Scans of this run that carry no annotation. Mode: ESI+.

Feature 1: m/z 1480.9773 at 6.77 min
strong (>30%): 522.351
medium (5-30%): 480.346 523.350 524.369 959.638 1001.671 1002.686 1003.695 1043.707 1044.703 1045.706
weak (<5%): 442.364 481.341 496.321 522.619 960.660 1017.709 1046.710 1066.670

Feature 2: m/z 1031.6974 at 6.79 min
strong (>30%): 510.354 522.354 544.337 545.342
medium (5-30%): 104.111 184.073 480.341 485.267 496.339 511.356 518.323 523.358 546.343 1031.703
weak (<5%): 198.062 459.244 486.268 504.339 505.337 524.352 533.344 536.368 596.368 613.452

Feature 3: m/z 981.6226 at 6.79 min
strong (>30%): 184.074 496.338 502.319 544.337
medium (5-30%): 104.112 138.062 443.249 480.321 480.346 481.332 482.343 485.263 497.278 497.342 498.357 503.328 518.316 522.351 523.364 524.363 545.340 546.270 546.343
weak (<5%): 460.230 486.272 500.303 520.341 530.350

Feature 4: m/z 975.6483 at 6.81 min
strong (>30%): 496.337
medium (5-30%): 104.109 184.074 480.343 481.346 497.342 510.347 518.321 522.350 523.353 544.334
weak (<5%): 438.296 454.292 478.326 479.327 482.340 498.345 502.323 524.357 545.335

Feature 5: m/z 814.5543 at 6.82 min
strong (>30%): 104.111 459.247 518.320
medium (5-30%): 184.074 460.255 485.261 519.324 522.353 544.336
weak (<5%): 105.112 313.283 339.289 518.260 519.275 520.326 523.367 545.347 572.362

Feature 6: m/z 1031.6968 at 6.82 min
strong (>30%): 104.111 184.075 510.354 522.352 544.334
medium (5-30%): 480.340 485.263 496.340 497.342 502.327 511.359 518.318 523.358 524.370 545.339 546.265 546.341 548.371 549.368 1031.703
weak (<5%): 105.116 462.299 486.266 487.267 504.354 519.317 522.273 525.354

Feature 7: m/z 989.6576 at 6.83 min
strong (>30%): 522.352 523.356
medium (5-30%): 104.111 184.074 464.316 496.335 524.359
weak (<5%): 468.309 497.334 504.333 507.271 510.345 518.320 544.336

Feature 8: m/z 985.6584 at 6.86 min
strong (>30%): 522.353 523.355
medium (5-30%): 104.111 184.073 464.311 518.316 524.362
weak (<5%): 496.335 519.320

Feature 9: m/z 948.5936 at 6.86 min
strong (>30%): 464.311 486.293
medium (5-30%): 292.299 310.311 443.243 446.303 465.315 466.322 480.307 487.298 544.336
weak (<5%): 327.291 339.284 340.289 462.303 468.309 481.314 481.338 482.314 482.369 522.354

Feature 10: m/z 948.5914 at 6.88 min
strong (>30%): 464.310 486.293
medium (5-30%): 292.294 443.250 446.299 465.315 487.299 510.351
weak (<5%): 104.112 142.029 173.021 184.072 310.309 339.289 444.267 450.290 466.324 468.308 480.299 480.346 481.313 481.347 482.318 522.348 532.338 544.330

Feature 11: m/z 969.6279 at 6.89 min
strong (>30%): 510.353
medium (5-30%): 104.112 184.075 313.271 365.305 464.310 486.294 506.324 507.265 508.274 508.372 511.356
weak (<5%): 366.301 443.246 465.311 487.293 488.308 492.349 507.326 509.276 509.382 532.342 544.336

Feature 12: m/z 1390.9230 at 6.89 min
strong (>30%): 464.312 465.312
medium (5-30%): 468.305 532.328 927.609
weak (<5%): 104.083 439.307 450.302 464.232 466.317 496.332 497.348 510.346 522.345 544.333 928.623 929.628

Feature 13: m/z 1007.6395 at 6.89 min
strong (>30%): 104.110 184.073 496.338 510.352 511.352 522.354 532.335 544.333 548.365 1005.690
medium (5-30%): 419.255 464.308 465.322 480.304 497.338 518.316 519.322 523.358 524.301 524.359 528.299 528.344 529.363 533.345 545.334 546.278 546.339 599.439

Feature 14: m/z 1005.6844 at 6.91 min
strong (>30%): 104.111 496.339 497.338 510.349 518.324 522.354 1005.686
medium (5-30%): 184.077 480.305 486.280 498.333 506.282 506.355 507.365 508.370 511.355 519.320 523.353 528.340 532.334 533.339 544.331 545.342 548.371 549.370 570.353 571.345 1002.692

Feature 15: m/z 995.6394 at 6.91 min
strong (>30%): 510.352 511.356 532.333
medium (5-30%): 104.110 184.073 327.284 464.309 496.335 506.354 507.273 507.320 507.368 508.274 512.359 518.317 528.299 528.341 529.251 533.337 570.348
weak (<5%): 407.254 473.255 490.316 497.341 508.364 529.342 548.366 571.347

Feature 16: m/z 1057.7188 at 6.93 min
strong (>30%): 510.350 548.370 549.372 570.348
medium (5-30%): 104.110 184.073 464.311 506.356 507.361 511.356 528.342 532.337 544.333 550.370 571.349 572.367 1054.714 1057.707
weak (<5%): 496.333 508.370 512.355 518.325 533.335 545.346 549.272 1053.695 1053.745 1055.720

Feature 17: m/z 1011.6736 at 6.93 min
strong (>30%): 506.356 510.351 548.368
medium (5-30%): 104.112 184.072 507.357 511.366 518.313 523.353 528.311 532.334 544.330 549.372 550.374 570.351
weak (<5%): 339.292 469.262 496.333 507.262 507.311 508.354 522.357 524.362 529.254 529.335 530.344 533.335 546.278

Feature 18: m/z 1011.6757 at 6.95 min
strong (>30%): 506.354 548.370
medium (5-30%): 104.111 184.073 339.289 496.349 497.357 507.361 510.349 518.323 522.355 525.293 528.333 529.249 530.298 530.347 532.334 544.332 545.346 549.373 550.378 570.356 571.357
weak (<5%): 469.266 508.363 512.352 523.355 546.271

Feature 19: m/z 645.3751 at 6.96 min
strong (>30%): 188.092 341.301
medium (5-30%): 122.064 134.061 140.072 152.075 170.084 189.098 206.107 220.038 276.055 294.067 342.308 343.318 473.265 542.328 560.332 561.335 590.340
weak (<5%): 97.068 128.074 199.116 246.947 275.236 362.117 465.227 474.255 482.323

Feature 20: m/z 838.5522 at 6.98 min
strong (>30%): 518.320
medium (5-30%): 104.111 459.245 460.254 519.329 570.354
weak (<5%): 123.082 165.097 184.085 221.121 235.109 313.267 314.283 337.265 353.299 461.261 503.320 511.272 512.286 516.315 519.275 520.244 520.317 521.310 532.341 533.332 544.337 571.353

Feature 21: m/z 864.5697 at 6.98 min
strong (>30%): 104.111 518.317 544.337 570.350
medium (5-30%): 184.076 279.252 459.252 460.237 485.263 486.274 496.345 511.276 519.327 545.342 546.347 571.352
weak (<5%): 205.090 331.128 356.162 365.315 383.192 461.243 487.282 543.196 543.239 687.404

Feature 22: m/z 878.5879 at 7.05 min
strong (>30%): 104.110 499.282 558.349
medium (5-30%): 341.305 500.282 518.315 533.341 556.263 559.357
weak (<5%): 105.115 140.068 161.137 293.139 342.271 496.347 501.279 510.899 524.268 526.287 537.363 554.308 556.374 583.248

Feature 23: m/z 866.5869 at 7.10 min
strong (>30%): 546.350
medium (5-30%): 487.278 488.282 544.330 547.353
weak (<5%): 104.110 146.984 341.299 545.339 548.357

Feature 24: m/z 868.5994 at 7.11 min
strong (>30%): 546.350 547.354
medium (5-30%): 146.983 487.279 488.278 548.360
weak (<5%): 104.111 184.074 208.000 341.302 485.260 544.339

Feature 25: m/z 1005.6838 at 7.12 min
strong (>30%): 184.074 524.370 525.373
medium (5-30%): 341.305 482.322 522.355
weak (<5%): 185.078 342.304 464.315 483.326 506.351 526.287 526.375 546.356 547.350

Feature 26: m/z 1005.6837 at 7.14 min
strong (>30%): 184.074 482.321 524.369 525.372
medium (5-30%): 341.304 342.305 464.313 483.324 522.354 526.290 526.375
weak (<5%): 185.079 465.316 504.302 523.355

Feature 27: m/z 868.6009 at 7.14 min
strong (>30%): 546.350
medium (5-30%): 487.276 488.281 544.334 547.350 548.359
weak (<5%): 104.112 146.983 341.304 342.307 485.263

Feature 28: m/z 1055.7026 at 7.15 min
strong (>30%): 574.383 575.389
medium (5-30%): 184.075 341.308 482.322 572.358 576.389
weak (<5%): 342.322 464.312 483.328 524.365 525.376 526.310 547.349 556.372 557.384 575.331

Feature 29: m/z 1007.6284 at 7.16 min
strong (>30%): 184.074 341.303 482.321 524.369
medium (5-30%): 342.309 464.309 465.314 483.325 522.353 525.372 526.300
weak (<5%): 185.076 421.273 484.331 506.365 523.357 526.372 527.312

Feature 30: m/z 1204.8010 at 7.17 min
strong (>30%): 482.322 963.641
medium (5-30%): 483.325 484.325 964.645 965.643
weak (<5%): 464.313 966.638

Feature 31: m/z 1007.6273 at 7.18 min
strong (>30%): 482.322 524.369
medium (5-30%): 184.074 341.303 342.307 464.312 483.324 525.375 526.304
weak (<5%): 421.269 465.313 484.328 522.354

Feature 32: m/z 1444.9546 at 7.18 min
strong (>30%): 482.321 963.640 964.641
medium (5-30%): 483.326 965.650 1444.960
weak (<5%): 963.532 966.643

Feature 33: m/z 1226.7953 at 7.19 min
strong (>30%): 482.322 483.320
medium (5-30%): 484.324 504.296 505.305 963.641 964.646
weak (<5%): 216.060 482.234 525.332 963.543 965.666 985.632 987.627 1007.637 1008.652

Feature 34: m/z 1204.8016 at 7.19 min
strong (>30%): 482.323 963.643
medium (5-30%): 464.312 483.326 484.331 964.633
weak (<5%): 341.298 482.152 524.355 547.342 1009.665

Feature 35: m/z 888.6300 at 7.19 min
strong (>30%): 341.304 482.322
medium (5-30%): 104.114 184.074 342.310 464.316 483.319 484.323 487.279 546.353 547.347
weak (<5%): 173.027 187.100 310.299 363.295 421.271 465.303 546.296 772.394 827.470

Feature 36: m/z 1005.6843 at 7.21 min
strong (>30%): 524.368
medium (5-30%): 482.321 525.371
weak (<5%): 104.112 184.074 341.303 464.310 483.325 526.373

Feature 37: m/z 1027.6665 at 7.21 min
strong (>30%): 546.350
medium (5-30%): 104.113 487.274 504.306 524.370 547.354 548.366
weak (<5%): 525.370 548.299 549.316

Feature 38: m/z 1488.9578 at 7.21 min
strong (>30%): 524.367 525.371
medium (5-30%): 482.322 526.371 963.647 1005.690 1006.686
weak (<5%): 483.331 524.290 964.624 965.632 1007.701 1008.625 1008.704 1047.734

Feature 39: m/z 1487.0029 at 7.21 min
strong (>30%): 524.367
medium (5-30%): 482.321 525.371 526.372
weak (<5%): 483.324 963.650 1005.689

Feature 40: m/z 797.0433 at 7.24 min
strong (>30%): 524.369 546.350
medium (5-30%): 104.111 184.075 487.275 525.370 547.353 548.358
weak (<5%): 105.117 185.075 488.281 506.353 524.281 526.373 546.265 627.459

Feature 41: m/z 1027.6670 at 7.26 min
strong (>30%): 524.370 546.350 547.351
medium (5-30%): 104.112 184.071 487.273 504.301 506.353 525.366 526.311 548.289
weak (<5%): 341.307 482.333 488.281 505.305 507.343 508.302 508.341 524.291 526.376 530.309 548.369 549.312 550.384 570.282

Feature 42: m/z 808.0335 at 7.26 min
strong (>30%): 104.110 184.074 524.369 546.349
medium (5-30%): 421.273 482.324 487.275 506.351 525.366 526.375 547.351 548.343
weak (<5%): 229.140 481.870 508.304 524.302 806.531

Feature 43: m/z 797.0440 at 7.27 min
strong (>30%): 524.369 546.347
medium (5-30%): 104.111 133.086 184.065 342.307 482.329 524.300 525.364 526.370 538.387 546.298 547.346 548.371
weak (<5%): 207.095 267.265 391.229 506.356 549.364 627.488

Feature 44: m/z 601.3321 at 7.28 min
strong (>30%): 184.074 341.304
medium (5-30%): 98.989 155.013 342.309
weak (<5%): 81.055 88.066 95.091 100.994 109.107 123.115 147.103 156.017 184.153 184.976 185.137 219.213 231.928 262.050 267.266 317.074 318.086 335.067 343.260 343.320 421.279

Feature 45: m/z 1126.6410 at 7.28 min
strong (>30%): 341.303 508.301 524.368 526.311
medium (5-30%): 184.074 260.047 342.311 421.271 422.266 525.369 527.313 546.354
weak (<5%): 104.109 106.055 155.009 173.025 335.076 354.295 487.280 500.271 506.362 509.311 528.322 530.326 547.357 548.285 599.332 603.357

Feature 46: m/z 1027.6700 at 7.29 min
strong (>30%): 524.371 546.356
medium (5-30%): 341.301 482.317 504.312 508.335 525.380 526.311 547.357 548.290
weak (<5%): 104.112 155.010 184.073 421.270 422.269 464.316 483.331 487.280 506.346 508.299 509.349 524.298 527.319 548.366 549.302

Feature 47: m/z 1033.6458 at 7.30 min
strong (>30%): 508.338 524.370
medium (5-30%): 104.111 341.305 367.317 482.320 490.329 504.300 509.341 510.351 525.371 526.328 546.351 548.297
weak (<5%): 88.046 184.077 368.317 421.268 447.279 505.311 506.359 527.309 530.324 547.350 549.297

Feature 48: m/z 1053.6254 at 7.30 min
strong (>30%): 341.303 524.369 525.373 526.313
medium (5-30%): 106.054 184.076 342.308 421.270 422.272 508.301 509.307 526.376 527.316 528.319 546.350
weak (<5%): 104.111 155.012 260.053 354.300 530.322 548.294 1049.743

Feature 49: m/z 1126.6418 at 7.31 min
strong (>30%): 341.304 524.370 526.309 527.316
medium (5-30%): 106.055 342.311 421.272 422.270 508.299 525.371 546.345
weak (<5%): 104.114 184.072 260.055 343.310 506.357 508.231 509.311 528.323 547.349 548.296

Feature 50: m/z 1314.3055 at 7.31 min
strong (>30%): 524.368 525.373 526.311
medium (5-30%): 184.078 508.298 524.311 526.378 527.320 528.315 549.295
weak (<5%): 341.299 342.311 504.299 508.350 509.288 526.258 527.371 546.355 548.287 1047.758 1051.612 1053.682 1096.591

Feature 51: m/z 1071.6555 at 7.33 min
strong (>30%): 524.367 546.351 548.294 550.386
medium (5-30%): 104.111 184.075 487.275 525.372 547.353 548.362 549.298 551.390
weak (<5%): 341.310 461.262 532.367 546.239 550.298 552.388 570.279 572.365 1069.717

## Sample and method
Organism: Mus musculus
MS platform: maXis 4G
Study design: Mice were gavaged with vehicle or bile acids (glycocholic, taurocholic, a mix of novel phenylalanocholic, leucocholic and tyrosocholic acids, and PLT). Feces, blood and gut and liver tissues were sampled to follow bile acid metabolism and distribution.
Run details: extract: methanol-water (7:3); material: colon; treatment: taurocholic acid gavage
Study: Bile acids gavage experiment
